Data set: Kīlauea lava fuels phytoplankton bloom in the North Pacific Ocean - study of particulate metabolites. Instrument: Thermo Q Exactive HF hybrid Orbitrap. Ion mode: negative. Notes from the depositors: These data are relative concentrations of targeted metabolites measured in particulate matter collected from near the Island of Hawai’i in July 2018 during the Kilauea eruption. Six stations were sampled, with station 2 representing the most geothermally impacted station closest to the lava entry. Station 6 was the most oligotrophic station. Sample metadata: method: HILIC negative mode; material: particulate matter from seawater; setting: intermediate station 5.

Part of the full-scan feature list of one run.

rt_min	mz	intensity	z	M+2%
20.25	61.001	6.9e5	-	-
20.26	74.993	7.5e6	-	-
20.26	148.961	1.1e6	-	-
20.29	75.993	1.0e6	-	-
20.29	60.869	3.9e5	-	-
20.34	107.035	4.5e5	-	-
20.36	114.935	3.5e5	-	-
20.40	60.869	4.2e5	-	-
20.42	114.935	3.7e5	-	-
20.46	106.040	1.5e6	-	-
20.46	107.035	6.4e5	-	-
20.46	83.024	5.7e5	-	-
20.46	109.040	4.6e5	-	-
20.51	76.990	1.1e6	-	-
20.52	60.983	6.7e5	-	-
20.66	106.040	1.1e6	-	-
20.66	107.035	4.7e5	-	-
20.69	206.952	4.3e5	-	-
20.82	132.983	1.9e6	-	-
20.82	106.040	1.4e6	-	-
20.82	107.035	8.1e5	-	-
20.82	60.869	3.8e5	-	-
20.86	102.988	1.1e6	-	-
20.88	60.983	6.4e5	-	-
20.97	61.995	5.8e6	-	-
20.97	76.990	1.1e6	-	-
20.99	60.983	5.9e5	-	-
21.12	106.040	1.4e6	-	-
21.12	109.040	5.3e5	-	-
21.12	107.035	5.1e5	-	-
21.17	60.869	3.9e5	-	-
21.19	190.974	4.9e5	-	-
21.25	133.984	4.9e5	-	-
21.28	60.983	5.8e5	-	-
21.29	90.970	4.8e6	-	-
21.29	132.983	1.9e6	-	-
21.36	106.040	1.4e6	-	-
21.36	109.040	6.0e5	-	-
21.36	107.035	5.8e5	-	-
21.36	65.013	3.7e5	-	-
21.43	114.935	3.7e5	-	-
21.43	60.982	3.7e5	-	-
21.43	60.869	3.7e5	-	-
21.45	61.001	6.1e5	-	-
21.49	135.944	1.6e6	-	-
21.49	137.940	7.2e5	-	-
21.49	60.983	5.9e5	-	-
21.52	106.040	8.0e6	1	-
21.52	81.045	1.1e6	-	-
21.52	131.036	1.1e6	-	-
21.52	145.051	1.0e6	-	-
21.52	117.020	8.2e5	-	-
21.52	132.056	8.0e5	-	-
21.52	162.067	5.3e5	-	-
